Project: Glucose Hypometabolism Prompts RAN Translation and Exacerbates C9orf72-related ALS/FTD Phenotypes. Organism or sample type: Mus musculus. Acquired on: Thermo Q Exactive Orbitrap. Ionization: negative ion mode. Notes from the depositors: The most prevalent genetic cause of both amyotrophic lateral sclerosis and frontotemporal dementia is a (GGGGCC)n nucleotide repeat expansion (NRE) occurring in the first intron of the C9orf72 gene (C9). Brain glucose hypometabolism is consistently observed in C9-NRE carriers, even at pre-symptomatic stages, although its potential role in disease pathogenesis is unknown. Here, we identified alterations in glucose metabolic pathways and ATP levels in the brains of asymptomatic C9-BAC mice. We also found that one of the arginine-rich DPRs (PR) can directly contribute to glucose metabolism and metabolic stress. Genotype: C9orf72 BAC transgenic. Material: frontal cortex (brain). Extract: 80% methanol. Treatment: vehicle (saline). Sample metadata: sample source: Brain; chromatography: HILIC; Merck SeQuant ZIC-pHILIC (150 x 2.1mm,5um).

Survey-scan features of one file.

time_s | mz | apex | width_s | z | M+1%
357 | 243.062 | 1.4e7 | 14 | 1 | 10
357 | 303.083 | 4.0e6 | 14 | 1 | 12
357 | 111.020 | 1.1e6 | 17 | 1 | 5
357 | 325.065 | 6.3e5 | 15 | 1 | 13
357 | 487.131 | 6.3e5 | 10 | 1 | 21
357 | 495.117 | 6.0e5 | 10 | 1 | 20
358 | 279.038 | 4.6e6 | 12 | 1 | 10
358 | 306.057 | 2.6e6 | 15 | 1 | 10
365 | 89.024 | 1.2e6 | 5 | - | -
369 | 89.024 | 1.2e6 | 8 | - | -
369 | 151.061 | 1.1e6 | 15 | 1 | 6
369 | 155.002 | 1.1e6 | 15 | - | -
369 | 379.100 | 3.4e5 | 13 | 1 | 17
370 | 88.004 | 4.6e5 | 14 | - | -
374 | 217.034 | 5.2e5 | 22 | - | -
375 | 135.031 | 2.4e7 | 14 | 1 | 6
375 | 293.051 | 1.5e6 | 14 | 1 | 11
376 | 375.054 | 3.7e5 | 14 | 1 | 13
376 | 136.028 | 3.5e5 | 14 | - | -
377 | 102.019 | 3.8e5 | 18 | 1 | 4
379 | 192.033 | 4.3e5 | 11 | 1 | 8
384 | 89.024 | 1.4e6 | 4 | - | -
386 | 88.004 | 4.8e5 | 21 | - | -
394 | 155.002 | 1.3e6 | 26 | - | -
394 | 253.093 | 4.9e5 | 13 | 1 | 11
397 | 164.071 | 6.6e6 | 13 | 1 | 10
401 | 103.040 | 7.0e5 | 14 | 1 | 4
408 | 130.087 | 1.2e7 | 13 | 1 | 0
408 | 131.090 | 8.0e5 | 13 | 1 | 3
410 | 87.009 | 5.7e5 | 10 | - | -
413 | 118.918 | 5.4e5 | 15 | - | -
415 | 87.009 | 8.0e5 | 21 | - | -
416 | 89.024 | 1.3e6 | 7 | - | -
417 | 155.002 | 1.5e6 | 23 | - | -
421 | 89.024 | 1.4e6 | 10 | - | -
421 | 101.024 | 4.5e5 | 6 | - | -
421 | 303.050 | 3.8e5 | 15 | - | -
422 | 267.073 | 2.2e7 | 12 | 1 | 11
422 | 535.154 | 1.1e6 | 10 | 1 | 21
422 | 437.213 | 6.4e5 | 7 | 1 | 21
422 | 281.099 | 5.6e5 | 9 | 1 | 8
422 | 486.184 | 5.3e5 | 9 | 1 | 22
422 | 349.076 | 4.9e5 | 21 | 1 | 15
422 | 330.069 | 4.7e5 | 13 | 1 | 10
422 | 309.112 | 3.6e5 | 9 | 1 | 13
423 | 218.103 | 8.3e6 | 10 | 1 | 10
423 | 392.119 | 5.9e5 | 12 | 1 | 16
423 | 557.135 | 3.7e5 | 13 | 1 | 28
423 | 118.918 | 3.5e5 | 30 | - | -
424 | 410.130 | 6.6e5 | 12 | 1 | 17
426 | 88.004 | 4.9e5 | 112 | - | -
432 | 233.030 | 1.4e6 | 157 | 1 | 9
433 | 89.024 | 1.5e6 | 12 | - | -
434 | 128.035 | 5.4e6 | 276 | - | -
434 | 129.019 | 1.7e6 | 62 | - | -
436 | 160.061 | 4.8e5 | 13 | 1 | 6
437 | 130.051 | 7.5e5 | 13 | 1 | 7
440 | 99.009 | 5.8e5 | 49 | - | -
440 | 111.009 | 5.4e5 | 46 | 1 | 6
441 | 112.988 | 4.5e5 | 41 | 1 | 5
444 | 89.024 | 1.5e6 | 9 | - | -
444 | 142.998 | 6.8e5 | 18 | - | -
444 | 190.035 | 6.5e5 | 39 | 1 | 8
446 | 358.045 | 4.3e5 | 12 | 1 | 12
447 | 166.018 | 3.7e6 | 13 | 1 | 4
449 | 89.024 | 1.5e6 | 9 | - | -
450 | 226.996 | 2.9e6 | 46 | 1 | 7
450 | 173.009 | 1.9e6 | 43 | - | -
450 | 242.078 | 7.9e5 | 13 | 1 | 9
450 | 142.998 | 6.6e5 | 13 | 1 | 6
450 | 208.986 | 5.0e5 | 46 | - | -
451 | 103.040 | 1.7e6 | 5 | - | -
451 | 203.082 | 9.7e5 | 14 | 1 | 12
451 | 236.004 | 5.3e5 | 49 | - | -
453 | 254.015 | 2.1e6 | 44 | 1 | 7
454 | 181.050 | 1.0e6 | 13 | 1 | 9
454 | 223.082 | 7.0e5 | 13 | 1 | 9
454 | 147.030 | 5.7e5 | 62 | - | -
455 | 148.044 | 2.8e6 | 12 | 1 | 6
455 | 89.024 | 1.6e6 | 9 | - | -
455 | 101.024 | 5.4e5 | 67 | - | -
456 | 103.040 | 2.5e6 | 12 | 1 | 5
463 | 178.018 | 6.4e5 | 12 | 1 | 6
463 | 243.062 | 5.6e5 | 13 | 1 | 10
464 | 155.002 | 1.9e6 | 59 | - | -
464 | 160.061 | 5.3e5 | 10 | 1 | 6
467 | 89.024 | 1.2e7 | 4 | 1 | 3
467 | 172.958 | 7.5e5 | 41 | - | -
473 | 89.003 | 1.1e6 | 11 | - | -
475 | 89.021 | 2.4e6 | 9 | - | -
475 | 89.019 | 5.8e5 | 11 | - | -
477 | 187.042 | 6.6e7 | 15 | 1 | 6
477 | 186.045 | 1.7e7 | 15 | 1 | 2
477 | 89.047 | 2.1e6 | 5 | 1 | 4
477 | 221.012 | 1.6e6 | 12 | 1 | 6
477 | 288.986 | 1.2e6 | 20 | - | -
477 | 201.038 | 9.6e5 | 10 | 1 | 4
477 | 115.021 | 6.5e5 | 18 | - | -
478 | 90.027 | 1.6e7 | 9 | 1 | 1
478 | 171.027 | 1.4e6 | 17 | - | -
480 | 89.024 | 4.5e8 | 10 | 1 | 3
480 | 179.056 | 2.3e6 | 11 | 1 | 8
480 | 187.048 | 1.2e6 | 14 | - | -
480 | 270.975 | 5.6e5 | 22 | - | -
480 | 281.051 | 3.7e5 | 23 | - | -
480 | 71.014 | 3.6e5 | 9 | - | -
481 | 89.024 | 4.4e8 | 11 | 1 | 4
481 | 125.001 | 4.0e5 | 15 | - | -
481 | 287.989 | 3.6e5 | 20 | - | -
482 | 87.009 | 1.1e6 | 50 | - | -
482 | 103.040 | 1.1e6 | 22 | - | -
483 | 89.046 | 1.9e6 | 6 | - | -
486 | 116.071 | 5.6e6 | 12 | 1 | 5
487 | 155.001 | 1.9e6 | 11 | - | -
489 | 89.024 | 2.8e8 | 11 | - | -
490 | 114.056 | 2.7e6 | 12 | 1 | 7
490 | 282.084 | 1.2e6 | 13 | 1 | 10
490 | 228.993 | 5.4e5 | 32 | - | -
492 | 155.001 | 1.9e6 | 11 | - | -
492 | 89.047 | 7.7e5 | 8 | - | -
492 | 116.035 | 4.6e5 | 88 | - | -
494 | 141.017 | 4.4e6 | 310 | 1 | 5
494 | 217.083 | 7.8e5 | 11 | 1 | 10
494 | 201.025 | 4.9e5 | 78 | 1 | 12
497 | 89.024 | 1.1e8 | 12 | - | -
497 | 151.061 | 1.2e6 | 10 | 1 | 6
499 | 217.003 | 9.8e5 | 78 | 1 | 8
500 | 152.002 | 2.5e6 | 12 | 1 | 3
500 | 114.056 | 6.6e5 | 9 | - | -
501 | 151.026 | 2.7e7 | 18 | 1 | 5
501 | 128.035 | 2.1e7 | 13 | 1 | 6
501 | 320.062 | 2.2e6 | 15 | 1 | 12
501 | 280.068 | 1.6e6 | 13 | 1 | 10
501 | 302.051 | 1.3e6 | 15 | - | -
501 | 112.051 | 6.7e5 | 7 | - | -
501 | 304.035 | 4.1e5 | 11 | 1 | 11
501 | 152.023 | 3.9e5 | 17 | - | -
503 | 119.035 | 5.6e6 | 40 | - | -
503 | 130.087 | 6.9e5 | 77 | - | -
503 | 303.060 | 4.7e5 | 15 | 1 | 14
503 | 89.047 | 4.2e5 | 7 | - | -
505 | 169.017 | 4.8e5 | 6 | - | -
505 | 302.000 | 4.5e5 | 15 | - | -
506 | 146.082 | 3.5e5 | 5 | - | -
509 | 155.001 | 2.1e6 | 5 | - | -
509 | 155.009 | 1.4e6 | 8 | 1 | 5
509 | 111.020 | 6.2e5 | 17 | 1 | 5
509 | 89.027 | 3.4e5 | 15 | - | -
510 | 220.119 | 1.5e6 | 8 | 1 | 9
510 | 214.022 | 6.4e5 | 19 | 1 | 6
510 | 146.082 | 5.8e5 | 7 | 1 | 6
512 | 90.027 | 1.5e6 | 12 | 1 | 1
514 | 127.001 | 8.6e5 | 6 | - | -
514 | 142.998 | 6.7e5 | 30 | 1 | 7
515 | 222.134 | 3.8e6 | 7 | 1 | 9
515 | 173.009 | 1.7e6 | 33 | 1 | 6
515 | 187.072 | 1.4e6 | 7 | 1 | 9
515 | 190.035 | 6.3e5 | 9 | 1 | 6
515 | 101.024 | 6.1e5 | 27 | - | -
515 | 281.107 | 5.5e5 | 5 | 1 | 12
515 | 88.004 | 4.7e5 | 12 | - | -
515 | 112.988 | 3.6e5 | 11 | 1 | 5
516 | 89.024 | 4.2e7 | 25 | - | -
516 | 208.119 | 1.7e6 | 7 | 1 | 9
516 | 91.003 | 6.4e5 | 5 | - | -
516 | 283.078 | 6.4e5 | 12 | 1 | 10
516 | 179.056 | 3.6e5 | 20 | 1 | 6
521 | 236.004 | 1.5e6 | 15 | 1 | 7
522 | 254.015 | 4.9e6 | 14 | 1 | 6
522 | 91.003 | 1.2e6 | 11 | 1 | 3
522 | 127.001 | 1.2e6 | 21 | 1 | 4
522 | 105.019 | 1.1e6 | 25 | 1 | 3
522 | 112.985 | 7.5e5 | 66 | - | -
522 | 235.953 | 5.1e5 | 14 | - | -
522 | 140.986 | 3.9e5 | 18 | - | -
523 | 180.066 | 2.6e6 | 14 | 1 | 9
523 | 90.027 | 1.1e6 | 21 | - | -
527 | 146.046 | 1.5e6 | 11 | 1 | 6
528 | 144.030 | 3.6e5 | 14 | 1 | 6
533 | 185.022 | 8.8e6 | 10 | 1 | 4
533 | 377.048 | 2.3e6 | 9 | 1 | 11
535 | 203.019 | 1.6e6 | 13 | 1 | 8
535 | 358.987 | 1.2e6 | 8 | 1 | 10
535 | 389.049 | 3.4e5 | 8 | 1 | 15
539 | 189.040 | 1.8e6 | 11 | 1 | 7
539 | 88.004 | 4.9e5 | 52 | - | -
540 | 155.002 | 2.1e6 | 30 | - | -
540 | 157.036 | 4.2e5 | 6 | - | -
542 | 90.028 | 7.0e5 | 12 | - | -
544 | 181.072 | 1.4e6 | 14 | 1 | 7
544 | 376.933 | 7.7e5 | 17 | - | -
545 | 124.991 | 2.8e7 | 14 | 1 | 2
545 | 317.018 | 2.6e6 | 14 | 1 | 9
545 | 299.007 | 4.3e5 | 15 | 1 | 9
546 | 298.956 | 1.9e6 | 15 | - | -
546 | 157.036 | 7.1e5 | 13 | 1 | 6
550 | 89.024 | 1.7e7 | 4 | - | -
551 | 171.066 | 5.0e5 | 13 | 1 | 9
551 | 75.009 | 4.4e5 | 34 | - | -
555 | 89.024 | 1.6e7 | 9 | - | -
556 | 226.996 | 1.8e6 | 42 | 1 | 7
556 | 230.103 | 4.6e5 | 13 | 1 | 13
559 | 155.002 | 2.6e6 | 34 | - | -
559 | 172.958 | 1.8e6 | 19 | - | -
559 | 232.979 | 5.0e5 | 20 | - | -
559 | 208.934 | 4.1e5 | 17 | - | -
560 | 126.905 | 1.1e6 | 15 | - | -
560 | 189.004 | 5.0e5 | 15 | 1 | 6
562 | 326.961 | 5.4e5 | 7 | - | -
563 | 152.996 | 2.8e6 | 7 | 1 | 3
563 | 129.019 | 1.8e6 | 93 | - | -
563 | 345.022 | 8.1e5 | 9 | 1 | 10
564 | 196.028 | 1.8e6 | 12 | 1 | 5
565 | 88.040 | 1.4e6 | 4 | - | -
565 | 179.056 | 6.9e5 | 38 | 1 | 6
565 | 239.077 | 6.2e5 | 22 | 1 | 9
565 | 101.024 | 6.0e5 | 40 | - | -
569 | 316.116 | 1.2e7 | 11 | 1 | 11
569 | 242.080 | 2.4e6 | 11 | 1 | 8
570 | 132.030 | 1.8e6 | 11 | 1 | 5
570 | 181.029 | 9.6e5 | 12 | 1 | 4
570 | 239.115 | 7.2e5 | 10 | 1 | 11
570 | 252.066 | 6.6e5 | 10 | 1 | 7
570 | 142.998 | 4.9e5 | 15 | - | -
571 | 387.164 | 3.7e6 | 10 | 1 | 14
571 | 310.125 | 5.7e5 | 22 | 1 | 11
571 | 130.051 | 5.3e5 | 13 | - | -
571 | 343.050 | 5.1e5 | 13 | 1 | 10
572 | 88.040 | 2.2e7 | 6 | - | -
572 | 304.078 | 5.2e5 | 16 | - | -
576 | 88.040 | 3.5e7 | 6 | 1 | 3
576 | 283.113 | 1.1e6 | 25 | - | -
576 | 131.059 | 7.9e5 | 7 | 1 | 5
576 | 212.065 | 6.7e5 | 23 | 1 | 7
576 | 189.088 | 3.9e5 | 13 | 1 | 10
577 | 130.062 | 6.8e7 | 12 | 1 | 0
577 | 261.131 | 5.4e6 | 10 | 1 | 8
577 | 131.065 | 3.2e6 | 12 | 1 | 1
577 | 392.201 | 1.9e6 | 10 | 1 | 12
577 | 654.339 | 5.5e5 | 11 | 1 | 29
577 | 283.029 | 3.9e5 | 13 | - | -
577 | 523.270 | 3.7e5 | 10 | 1 | 19
578 | 105.019 | 1.6e6 | 10 | 1 | 3
578 | 142.998 | 4.7e5 | 6 | - | -
580 | 294.993 | 3.8e5 | 20 | 1 | 7
580 | 253.130 | 3.5e5 | 11 | 1 | 11
582 | 89.024 | 1.2e7 | 13 | - | -
582 | 112.051 | 5.8e6 | 49 | - | -
582 | 127.051 | 1.1e6 | 11 | 1 | 6
583 | 88.040 | 3.2e7 | 12 | - | -
587 | 292.067 | 1.7e6 | 10 | 1 | 12
587 | 142.998 | 9.5e5 | 11 | 1 | 5
587 | 126.031 | 4.3e5 | 62 | 1 | 6
587 | 309.094 | 3.9e5 | 11 | 1 | 18
588 | 118.051 | 2.3e7 | 11 | 1 | 5
588 | 310.078 | 3.3e6 | 10 | 1 | 11
588 | 298.114 | 2.4e6 | 10 | 1 | 10
588 | 173.009 | 2.0e6 | 17 | 1 | 7
588 | 139.984 | 1.5e6 | 11 | - | -
588 | 208.986 | 4.0e5 | 45 | 1 | 7
588 | 74.025 | 3.6e5 | 11 | - | -
589 | 154.062 | 3.7e6 | 16 | 1 | 7
589 | 129.019 | 2.2e6 | 35 | - | -
589 | 226.996 | 1.5e6 | 25 | 1 | 7
589 | 236.004 | 4.7e5 | 28 | 1 | 8
591 | 292.016 | 1.4e6 | 11 | - | -
592 | 254.015 | 1.6e6 | 23 | 1 | 7
592 | 147.030 | 1.5e6 | 56 | 1 | 7
592 | 131.046 | 5.6e5 | 12 | - | -
592 | 94.980 | 3.9e5 | 37 | - | -
595 | 135.030 | 2.1e7 | 11 | 1 | 4
595 | 89.024 | 1.1e7 | 7 | - | -
597 | 327.056 | 1.9e6 | 11 | 1 | 11
597 | 308.995 | 1.4e6 | 11 | - | -
598 | 89.024 | 9.1e6 | 7 | - | -
600 | 245.043 | 5.6e6 | 11 | 1 | 7
600 | 287.052 | 1.4e6 | 12 | 1 | 10
600 | 172.958 | 1.4e6 | 18 | - | -
600 | 232.979 | 3.6e5 | 18 | - | -
601 | 124.007 | 9.1e5 | 4 | - | -
601 | 209.030 | 5.5e5 | 25 | 1 | 7
601 | 88.004 | 5.3e5 | 36 | - | -
601 | 189.004 | 4.4e5 | 15 | 1 | 7
604 | 216.087 | 5.9e5 | 11 | 1 | 9
604 | 102.056 | 5.3e5 | 5 | - | -
605 | 319.027 | 8.7e5 | 6 | 1 | 10
606 | 155.001 | 3.1e6 | 33 | - | -
606 | 297.972 | 1.6e6 | 6 | - | -
608 | 167.021 | 9.5e5 | 11 | 1 | 6
608 | 337.089 | 8.3e5 | 11 | 1 | 13
608 | 319.078 | 7.6e5 | 11 | 1 | 15
608 | 130.087 | 6.7e5 | 37 | - | -
609 | 102.056 | 7.5e6 | 5 | - | -
609 | 165.040 | 1.7e6 | 20 | 1 | 6
610 | 292.035 | 5.8e5 | 11 | 1 | 7
610 | 79.957 | 4.3e5 | 5 | - | -
610 | 227.065 | 4.0e5 | 13 | - | -
611 | 292.058 | 3.9e5 | 14 | - | -
612 | 145.062 | 1.1e8 | 13 | 1 | 0
612 | 146.065 | 6.2e6 | 13 | 1 | 2
612 | 127.051 | 3.5e6 | 8 | 1 | 5
612 | 146.059 | 8.4e5 | 13 | - | -
612 | 291.131 | 5.6e5 | 12 | 1 | 15
613 | 270.076 | 2.1e6 | 12 | 1 | 8
615 | 127.051 | 3.0e6 | 6 | 1 | 6
615 | 271.004 | 8.6e5 | 24 | 1 | 4
616 | 124.007 | 2.6e8 | 14 | 1 | 0
616 | 102.056 | 1.9e7 | 7 | 1 | 5
616 | 125.010 | 5.8e6 | 14 | 1 | 1
616 | 125.006 | 2.0e6 | 15 | - | -
616 | 79.957 | 9.3e5 | 12 | - | -
616 | 125.004 | 9.0e5 | 14 | - | -
616 | 874.094 | 4.0e5 | 12 | 1 | 48
617 | 249.022 | 3.1e7 | 12 | 1 | 4
617 | 499.051 | 3.7e6 | 9 | 1 | 12
617 | 624.065 | 1.5e6 | 9 | 1 | 20
617 | 749.079 | 8.9e5 | 9 | 1 | 17
617 | 374.036 | 4.1e5 | 11 | - | -
618 | 124.013 | 6.1e5 | 14 | - | -
618 | 124.015 | 4.2e5 | 11 | - | -
619 | 124.011 | 1.2e6 | 15 | 1 | 17
619 | 124.043 | 1.1e6 | 14 | 1 | 9
620 | 123.970 | 9.5e5 | 17 | - | -
620 | 206.010 | 4.4e5 | 21 | 1 | 10
620 | 415.102 | 3.5e5 | 10 | 1 | 13
622 | 102.056 | 1.3e7 | 8 | - | -
622 | 298.023 | 9.8e5 | 27 | - | -
623 | 433.113 | 1.7e6 | 12 | 1 | 16
624 | 308.098 | 3.1e6 | 13 | 1 | 12
624 | 155.001 | 3.0e6 | 33 | - | -
625 | 74.025 | 4.8e5 | 5 | - | -
628 | 316.034 | 2.6e6 | 19 | 1 | 9
628 | 572.079 | 9.7e5 | 11 | 1 | 21
628 | 115.003 | 3.8e5 | 19 | - | -
630 | 141.017 | 1.9e6 | 57 | - | -
630 | 240.051 | 4.7e5 | 10 | 1 | 13
631 | 89.024 | 8.3e6 | 18 | - | -
631 | 131.046 | 3.8e6 | 11 | 1 | 5
631 | 297.972 | 1.8e6 | 15 | - | -
631 | 350.113 | 1.3e6 | 10 | 1 | 11
631 | 662.101 | 1.2e6 | 11 | 1 | 23
631 | 113.036 | 3.5e5 | 11 | - | -
632 | 74.025 | 2.3e6 | 10 | 1 | 3
632 | 254.015 | 2.0e6 | 16 | 1 | 7
632 | 236.004 | 5.3e5 | 17 | 1 | 9
634 | 225.099 | 4.3e6 | 12 | 1 | 10
636 | 172.958 | 6.5e5 | 17 | - | -
636 | 406.075 | 5.8e5 | 7 | 1 | 17
636 | 339.063 | 3.8e5 | 12 | - | -
637 | 214.048 | 1.5e7 | 11 | 1 | 6
637 | 119.035 | 5.2e6 | 42 | - | -
637 | 195.051 | 3.9e6 | 11 | 1 | 7
637 | 104.035 | 3.5e6 | 5 | - | -
637 | 388.013 | 5.2e5 | 10 | 1 | 12
639 | 296.062 | 6.9e5 | 7 | 1 | 10
639 | 278.051 | 3.6e5 | 9 | - | -
641 | 98.967 | 4.5e5 | 4 | - | -
642 | 89.024 | 8.0e6 | 5 | - | -
643 | 208.934 | 5.2e6 | 7 | - | -
643 | 210.931 | 2.2e6 | 7 | - | -
643 | 165.040 | 2.1e6 | 13 | 1 | 5
643 | 185.012 | 1.1e6 | 15 | 1 | 5
643 | 278.000 | 6.2e5 | 11 | - | -
643 | 209.934 | 4.8e5 | 7 | 1 | 11
643 | 286.912 | 4.5e5 | 6 | - | -
645 | 104.035 | 1.3e7 | 10 | 1 | 3
645 | 96.970 | 7.6e6 | 5 | - | -
645 | 174.088 | 8.5e5 | 7 | 1 | 8
646 | 208.986 | 4.8e6 | 14 | 1 | 6
646 | 239.115 | 4.8e6 | 8 | 1 | 11
646 | 173.009 | 4.4e6 | 22 | 1 | 7
646 | 99.009 | 1.4e6 | 12 | 1 | 3
646 | 348.086 | 1.1e6 | 10 | 1 | 12
646 | 145.014 | 8.7e5 | 16 | 1 | 6
646 | 377.085 | 6.4e5 | 8 | 1 | 16
646 | 101.024 | 6.3e5 | 79 | - | -
646 | 132.868 | 5.2e5 | 19 | - | -
646 | 85.029 | 3.9e5 | 28 | - | -
646 | 170.833 | 3.8e5 | 8 | - | -
647 | 226.996 | 4.0e7 | 12 | 1 | 7
647 | 191.019 | 5.0e6 | 34 | 1 | 7
647 | 129.019 | 3.2e6 | 34 | 1 | 5
647 | 147.030 | 3.0e6 | 34 | 1 | 6
647 | 226.012 | 2.9e6 | 12 | 1 | 7
647 | 142.998 | 1.5e6 | 16 | 1 | 8
647 | 209.030 | 9.8e5 | 34 | 1 | 7
647 | 111.009 | 9.4e5 | 24 | 1 | 7
647 | 192.033 | 8.1e5 | 10 | 1 | 7
647 | 130.957 | 6.9e5 | 8 | - | -
648 | 96.970 | 1.0e7 | 12 | 1 | 1
648 | 89.024 | 8.9e6 | 21 | - | -
648 | 117.019 | 1.4e6 | 46 | 1 | 5
648 | 189.004 | 9.7e5 | 19 | 1 | 7
648 | 87.009 | 5.7e5 | 28 | - | -
648 | 112.985 | 5.2e5 | 85 | - | -
648 | 161.009 | 4.7e5 | 14 | - | -
648 | 112.988 | 4.2e5 | 14 | - | -
649 | 424.033 | 1.1e6 | 11 | 1 | 13
649 | 94.990 | 3.4e5 | 12 | - | -
651 | 305.045 | 3.8e5 | 20 | - | -
